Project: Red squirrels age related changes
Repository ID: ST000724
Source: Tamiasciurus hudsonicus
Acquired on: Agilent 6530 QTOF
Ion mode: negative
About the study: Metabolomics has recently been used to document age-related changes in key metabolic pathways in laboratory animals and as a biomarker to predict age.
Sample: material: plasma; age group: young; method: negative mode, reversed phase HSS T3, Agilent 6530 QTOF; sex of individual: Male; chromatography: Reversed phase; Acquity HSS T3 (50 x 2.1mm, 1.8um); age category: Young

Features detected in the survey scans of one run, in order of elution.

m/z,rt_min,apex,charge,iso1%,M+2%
480.220,23.08,7.5e3,1,48,19
455.196,23.08,6.1e3,1,45,-
470.193,23.08,1.8e3,-,-,-
349.241,23.09,3.2e3,-,-,-
397.332,23.10,7.6e3,1,28,-
419.318,23.10,1.7e3,-,-,-
492.352,23.11,2.7e3,1,51,-
832.535,23.11,1.7e3,1,56,-
468.218,23.12,3.7e3,1,42,-
132.937,23.12,2.3e3,-,-,-
192.928,23.12,2.2e3,-,-,-
357.280,23.13,1.1e4,1,26,-
363.251,23.13,2.7e3,1,29,-
173.957,23.13,1.8e3,-,-,-
610.409,23.14,4.6e3,1,44,-
327.287,23.17,2.2e3,-,-,-
173.926,23.18,4.2e3,-,-,-
494.363,23.18,2.7e3,-,-,-
197.022,23.18,2.4e3,-,-,-
449.319,23.18,2.0e3,-,-,-
163.898,23.19,4.7e3,-,-,-
129.936,23.19,3.7e3,-,-,-
119.908,23.19,3.5e3,-,-,-
481.332,23.19,2.5e3,1,37,53
437.362,23.19,2.1e3,-,-,-
165.896,23.19,1.9e3,-,-,-
571.437,23.20,1.1e4,1,41,-
119.036,23.20,1.0e4,1,7,-
255.232,23.20,9.6e3,1,16,-
593.476,23.20,7.7e3,1,42,-
591.462,23.20,7.5e3,1,44,-
491.360,23.20,7.1e3,-,-,-
575.465,23.20,6.9e3,1,39,-
577.482,23.20,6.9e3,-,-,-
397.333,23.20,4.4e3,-,-,-
607.457,23.20,4.1e3,-,-,-
473.364,23.20,3.2e3,-,-,-
215.033,23.20,3.1e3,-,-,-
475.376,23.20,3.1e3,-,-,-
561.419,23.20,3.0e3,1,39,-
551.436,23.20,2.7e3,-,-,-
521.368,23.20,2.7e3,-,-,-
445.323,23.20,2.6e3,-,-,-
425.365,23.20,2.4e3,-,-,-
624.429,23.20,2.4e3,-,-,-
349.236,23.20,2.4e3,-,-,-
563.430,23.20,2.3e3,-,-,-
525.399,23.20,2.3e3,-,-,-
101.024,23.20,2.1e3,-,-,-
517.388,23.20,2.0e3,-,-,-
465.358,23.20,2.0e3,-,-,-
207.052,23.20,1.9e3,-,-,-
451.372,23.20,1.9e3,-,-,-
161.045,23.20,1.9e3,-,-,-
160.842,23.20,1.8e3,-,-,-
535.400,23.20,1.8e3,-,-,-
277.215,23.20,1.7e3,-,-,-
225.062,23.20,1.7e3,-,-,-
293.179,23.21,1.1e4,1,16,-
740.524,23.21,4.6e3,1,41,19
729.625,23.21,4.3e3,1,54,-
629.552,23.21,4.1e3,1,56,-
413.134,23.21,3.2e3,-,-,-
463.327,23.21,2.9e3,-,-,-
425.362,23.21,2.7e3,-,-,-
405.300,23.21,2.6e3,-,-,-
98.939,23.21,2.2e3,-,-,-
397.225,23.21,1.9e3,-,-,-
690.453,23.21,1.8e3,-,-,-
549.197,23.21,1.7e3,-,-,-
708.463,23.22,1.2e4,1,53,-
412.193,23.22,1.2e4,-,-,-
932.751,23.22,1.1e4,1,71,32
470.199,23.22,7.8e3,1,41,16
411.138,23.22,4.6e3,-,-,-
659.435,23.22,4.4e3,-,-,-
601.202,23.22,3.4e3,-,-,-
661.431,23.22,2.8e3,1,61,-
946.728,23.22,2.4e3,1,80,39
442.231,23.22,2.4e3,-,-,-
587.199,23.22,2.3e3,-,-,-
446.190,23.22,1.1e4,1,35,38
131.944,23.22,8.6e3,-,-,-
567.536,23.22,7.9e3,1,43,11
460.170,23.22,6.6e3,1,35,44
409.138,23.22,3.5e3,-,-,-
132.939,23.22,3.3e3,-,-,-
719.473,23.22,3.2e3,1,46,16
398.216,23.22,2.3e3,-,-,-
477.198,23.22,2.2e3,-,-,-
907.729,23.23,8.0e3,1,57,59
895.773,23.23,7.0e3,-,-,-
428.189,23.23,5.9e3,1,35,-
725.492,23.23,5.5e3,1,44,-
440.157,23.23,4.6e3,-,-,-
963.758,23.23,4.5e3,1,53,-
684.458,23.23,3.9e3,1,59,45
957.740,23.23,3.7e3,1,61,-
442.156,23.23,3.5e3,-,-,-
889.755,23.23,3.0e3,1,63,25
381.195,23.23,2.7e3,-,-,-
400.178,23.23,2.5e3,-,-,-
411.200,23.23,2.5e3,-,-,-
115.921,23.23,2.5e3,-,-,-
688.450,23.23,2.2e3,-,-,-
489.213,23.23,1.7e3,-,-,-
450.183,23.23,1.7e3,-,-,-
698.463,23.23,1.7e3,-,-,-
666.455,23.24,6.9e3,1,55,17
669.461,23.24,5.2e3,1,45,52
647.477,23.24,3.3e3,-,-,-
437.200,23.24,2.5e3,-,-,-
446.105,23.24,2.5e3,-,-,-
649.472,23.24,2.4e3,-,-,-
418.160,23.24,2.1e3,-,-,-
689.450,23.24,1.9e3,-,-,-
727.470,23.24,1.7e3,1,40,-
660.438,23.24,1.7e3,-,-,-
413.214,23.25,5.1e3,-,-,-
487.228,23.26,3.9e3,1,28,-
481.210,23.26,2.6e3,-,-,-
555.213,23.27,1.8e3,-,-,-
431.196,23.27,1.0e4,1,21,-
593.362,23.27,2.6e3,1,36,-
818.553,23.27,2.2e3,-,-,-
603.390,23.27,1.9e3,-,-,-
433.225,23.28,4.3e3,-,-,-
720.499,23.29,4.8e3,-,-,-
536.372,23.30,3.9e3,1,38,-
409.206,23.31,1.1e4,1,40,-
428.181,23.31,6.0e3,1,44,36
445.254,23.31,5.3e3,-,-,-
721.496,23.31,4.6e3,1,48,42
614.395,23.31,4.3e3,1,36,37
692.420,23.31,4.3e3,-,-,-
367.238,23.31,4.3e3,1,28,43
355.284,23.31,4.1e3,1,24,-
359.295,23.31,3.8e3,1,21,-
439.221,23.31,3.5e3,1,38,-
702.488,23.31,2.8e3,-,-,-
513.242,23.31,2.4e3,-,-,-
703.501,23.31,1.7e3,-,-,-
760.492,23.31,1.7e3,-,-,-
457.215,23.32,1.0e4,1,33,47
746.516,23.32,9.9e3,1,55,27
345.256,23.32,6.2e3,1,21,-
447.183,23.32,5.9e3,-,-,-
438.208,23.32,5.7e3,-,-,-
496.214,23.32,3.8e3,1,49,-
472.206,23.32,3.0e3,1,37,43
641.549,23.32,2.9e3,-,-,-
437.156,23.32,2.6e3,-,-,-
507.228,23.32,2.0e3,1,31,-
486.190,23.32,1.9e3,-,-,-
711.465,23.32,1.8e3,1,56,79
311.291,23.32,9.4e3,1,17,-
449.179,23.32,5.1e3,-,-,-
627.224,23.32,2.1e3,1,55,-
613.221,23.32,1.7e3,1,51,-
568.362,23.33,1.7e3,-,-,-
862.574,23.34,2.0e3,-,-,-
691.502,23.36,4.5e3,-,-,-
650.440,23.36,2.8e3,1,60,-
173.958,23.36,2.8e3,-,-,-
102.948,23.37,2.4e3,-,-,-
470.234,23.38,3.6e3,-,-,-
145.926,23.38,2.6e3,-,-,-
592.398,23.38,2.0e3,-,-,-
365.265,23.38,1.9e3,-,-,-
426.207,23.38,1.8e3,-,-,-
589.448,23.39,8.4e3,1,38,36
281.248,23.39,8.0e3,-,-,-
119.036,23.39,6.8e3,1,8,-
553.426,23.39,5.8e3,1,45,-
573.452,23.39,5.7e3,1,32,-
279.233,23.39,5.6e3,1,16,-
355.321,23.39,3.8e3,1,27,-
255.234,23.39,3.5e3,1,26,-
527.411,23.39,2.9e3,1,44,-
391.289,23.39,2.9e3,1,26,-
563.431,23.39,2.6e3,1,50,-
369.335,23.39,2.5e3,-,-,-
507.311,23.39,2.2e3,1,41,-
449.313,23.39,2.1e3,1,26,-
565.446,23.39,2.1e3,1,39,-
575.463,23.39,2.1e3,1,30,-
423.228,23.39,1.9e3,-,-,-
165.895,23.39,1.8e3,-,-,-
717.516,23.42,2.2e3,1,45,-
763.559,23.42,1.7e3,1,60,-
335.296,23.43,2.6e3,-,-,-
457.234,23.44,2.2e3,-,-,-
433.236,23.45,4.3e3,1,30,-
385.311,23.45,1.8e3,-,-,-
477.304,23.46,4.0e3,-,-,-
597.295,23.46,1.8e3,-,-,-
583.375,23.47,3.5e3,1,41,-
593.410,23.47,2.8e3,1,38,-
705.521,23.47,2.3e3,-,-,-
638.438,23.52,3.7e3,1,36,-
326.188,23.53,3.3e3,-,-,-
785.543,23.53,2.5e3,1,54,-
627.404,23.54,4.6e3,1,50,42
637.433,23.54,4.4e3,-,-,-
102.946,23.55,2.3e3,-,-,-
138.893,23.56,2.2e3,-,-,-
663.276,23.56,2.0e3,-,-,-
242.943,23.57,1.8e3,-,-,-
652.454,23.57,1.7e3,1,44,-
768.538,23.61,5.8e3,1,47,44
778.567,23.61,3.9e3,1,51,-
497.341,23.61,3.2e3,1,32,43
732.558,23.61,2.6e3,1,35,-
555.442,23.62,7.7e3,1,39,-
870.586,23.62,2.9e3,1,72,-
846.583,23.62,4.8e3,1,60,-
102.946,23.62,2.5e3,-,-,-
182.900,23.62,2.0e3,-,-,-
459.226,23.67,1.1e4,1,28,41
750.546,23.67,1.0e4,1,68,-
379.283,23.67,8.5e3,1,25,-
449.197,23.67,5.4e3,1,32,82
440.224,23.67,5.1e3,-,-,-
498.230,23.67,4.7e3,1,40,-
474.221,23.67,4.4e3,1,30,32
749.546,23.67,4.0e3,-,-,-
411.220,23.67,3.6e3,-,-,-
430.194,23.67,3.1e3,1,45,44
441.237,23.67,3.0e3,-,-,-
629.238,23.67,3.0e3,1,51,30
347.271,23.67,2.6e3,1,20,45
725.523,23.67,2.6e3,1,44,57
615.234,23.67,2.6e3,1,54,32
357.299,23.67,2.6e3,1,28,-
447.269,23.67,2.4e3,-,-,-
470.266,23.67,2.1e3,1,39,-
369.254,23.67,2.0e3,-,-,-
412.223,23.67,1.8e3,-,-,-
488.203,23.67,1.8e3,-,-,-
515.257,23.67,1.7e3,-,-,-
787.522,23.67,5.1e3,1,49,-
855.512,23.67,2.3e3,1,48,-
423.224,23.67,1.9e3,-,-,-
709.505,23.68,6.2e3,1,47,39
777.493,23.68,1.7e3,-,-,-
564.399,23.70,2.1e3,-,-,-
642.426,23.71,2.7e3,1,38,49
138.895,23.71,2.5e3,-,-,-
752.544,23.72,5.9e3,1,50,40
447.347,23.72,2.4e3,1,29,67
848.522,23.72,1.9e3,1,59,-
762.567,23.73,6.2e3,1,53,18
485.248,23.73,3.1e3,-,-,-
510.265,23.74,6.5e3,1,40,14
466.238,23.74,1.9e3,-,-,-
858.522,23.75,1.9e3,-,-,-
557.457,23.76,1.0e4,1,36,9
735.522,23.76,7.7e3,1,42,44
772.534,23.76,5.2e3,1,48,16
684.408,23.76,3.2e3,1,58,22
813.536,23.77,7.2e3,1,50,16
146.924,23.77,4.1e3,-,-,-
881.522,23.77,3.0e3,1,49,31
803.514,23.77,2.3e3,1,56,-
148.929,23.77,1.9e3,-,-,-
822.530,23.78,9.0e3,1,67,-
248.961,23.78,3.8e3,-,-,-
818.556,23.80,7.1e3,1,52,19
174.956,23.80,5.2e3,-,-,-
194.924,23.80,1.9e3,-,-,-
808.529,23.80,1.7e3,1,46,70
833.551,23.81,4.1e3,1,52,-
755.548,23.81,3.6e3,1,50,41
164.925,23.81,1.7e3,-,-,-
750.528,23.82,3.6e3,1,47,49
760.557,23.82,3.4e3,1,58,-
611.408,23.82,2.2e3,-,-,-
352.917,23.82,1.7e3,-,-,-
136.893,23.82,4.9e3,-,-,-
132.869,23.82,2.8e3,-,-,-
481.330,23.82,2.3e3,-,-,-
134.865,23.83,2.7e3,-,-,-
325.310,23.83,2.4e3,1,34,-
857.518,23.84,3.1e3,-,-,-
723.522,23.86,1.1e4,1,38,37
801.539,23.86,9.9e3,1,45,15
869.526,23.86,4.3e3,-,-,-
791.511,23.86,3.4e3,1,46,42
726.523,23.86,1.8e3,-,-,-
937.512,23.87,2.0e3,1,46,-
763.561,23.87,5.5e3,1,49,-
872.545,23.87,3.6e3,1,51,18
363.328,23.87,2.0e3,-,-,-
799.532,23.88,2.9e3,-,-,-
771.558,23.89,1.8e3,-,-,-
621.304,23.90,4.2e3,1,49,53
585.329,23.90,3.3e3,1,55,37
798.530,23.91,5.3e3,-,-,-
102.950,23.91,2.2e3,-,-,-
606.486,23.91,2.1e3,-,-,-
449.364,23.91,1.9e3,1,40,-
163.898,23.92,6.5e3,-,-,-
119.908,23.92,4.2e3,-,-,-
165.895,23.92,2.7e3,-,-,-
121.904,23.92,1.7e3,-,-,-
866.520,23.92,1.7e3,1,60,-
153.869,23.92,1.7e3,-,-,-
325.306,23.92,1.7e3,-,-,-
916.533,23.93,3.9e3,1,50,23
348.947,23.93,3.2e3,-,-,-
984.518,23.93,1.7e3,1,49,-
842.522,23.94,3.9e3,1,58,-
838.519,23.94,2.9e3,1,54,51
734.540,23.95,4.8e3,1,44,-
203.972,23.95,3.5e3,1,18,-
764.509,23.95,3.5e3,1,43,40
736.523,23.95,2.2e3,-,-,-
744.564,23.97,9.8e3,1,50,16
129.936,23.97,5.9e3,-,-,-
787.537,23.97,3.3e3,-,-,-
910.501,23.97,2.4e3,1,51,-
173.926,23.98,7.4e3,-,-,-
960.519,23.98,6.8e3,1,55,21
173.959,23.98,5.9e3,-,-,-
842.548,23.98,2.5e3,1,56,-
554.480,23.98,2.0e3,1,36,-
882.505,23.99,4.5e3,1,58,48
736.500,23.99,3.4e3,1,49,23
954.502,23.99,2.4e3,1,60,24
218.954,24.00,3.9e3,-,-,-
950.491,24.01,2.5e3,1,57,53
362.946,24.02,5.6e3,1,34,-
192.928,24.02,4.1e3,-,-,-
207.923,24.02,2.6e3,-,-,-
481.333,24.02,2.0e3,-,-,-
428.187,24.02,2.0e3,-,-,-
136.894,24.03,3.1e3,-,-,-
138.895,24.03,1.8e3,-,-,-
383.353,24.03,1.8e3,1,41,-
376.926,24.03,1.8e3,1,36,-
454.201,24.03,1.7e3,-,-,-
898.560,24.04,6.1e3,1,56,22
231.931,24.04,5.1e3,-,-,-
966.546,24.04,1.8e3,1,44,-
883.540,24.06,5.9e3,1,54,-
868.532,24.06,3.3e3,1,47,-
790.524,24.06,2.4e3,1,57,-
873.514,24.06,1.8e3,-,-,-
159.946,24.06,1.7e3,-,-,-
805.528,24.07,4.2e3,-,-,-
807.529,24.07,2.2e3,-,-,-
806.546,24.07,2.1e3,-,-,-
580.494,24.07,3.2e3,1,43,-
507.273,24.07,3.0e3,-,-,-
836.545,24.07,2.7e3,1,51,-
820.564,24.08,2.2e3,1,56,25
687.545,24.09,2.1e3,1,53,-
833.517,24.10,6.6e3,1,53,19
877.530,24.11,3.1e3,1,46,18
653.585,24.11,2.6e3,1,39,-
786.511,24.12,3.0e3,1,46,-
806.534,24.12,2.2e3,-,-,-
864.534,24.12,2.0e3,1,69,49
942.544,24.12,2.6e3,1,58,26
880.534,24.13,1.8e3,1,49,25
119.908,24.13,1.7e3,-,-,-
812.546,24.14,1.2e4,1,46,17
362.947,24.14,2.4e3,-,-,-
163.898,24.14,1.7e3,-,-,-
840.534,24.15,1.2e4,1,45,53
710.595,24.15,3.4e3,1,48,-
986.535,24.15,2.9e3,1,73,-
908.520,24.15,2.3e3,1,57,-
554.516,24.15,2.0e3,1,42,-
778.522,24.17,1.8e3,-,-,-
788.976,24.17,9.3e3,1,19,-
491.360,24.17,7.0e3,1,42,19
512.281,24.18,5.1e3,-,-,-
489.256,24.18,3.4e3,-,-,-
894.847,24.18,3.1e3,1,76,22
780.529,24.18,2.0e3,-,-,-
568.494,24.19,4.8e3,1,47,-
781.585,24.20,9.3e3,1,52,52
385.332,24.20,4.0e3,1,26,-
701.642,24.20,3.6e3,1,56,-
785.685,24.20,2.0e3,1,52,27
375.303,24.20,1.9e3,1,31,50
559.475,24.20,1.7e3,1,43,-
468.255,24.22,1.1e4,1,39,-
720.498,24.22,3.7e3,1,50,-
756.518,24.22,2.5e3,1,46,-
488.262,24.22,2.0e3,-,-,-
790.519,24.22,1.1e4,1,46,39
773.580,24.24,8.9e3,1,49,16
844.567,24.24,2.0e3,1,50,-
868.535,24.25,1.0e4,1,48,15
936.518,24.25,2.4e3,1,49,22
858.509,24.26,2.4e3,1,44,42
841.558,24.26,1.7e3,-,-,-
513.283,24.27,2.0e3,1,40,-
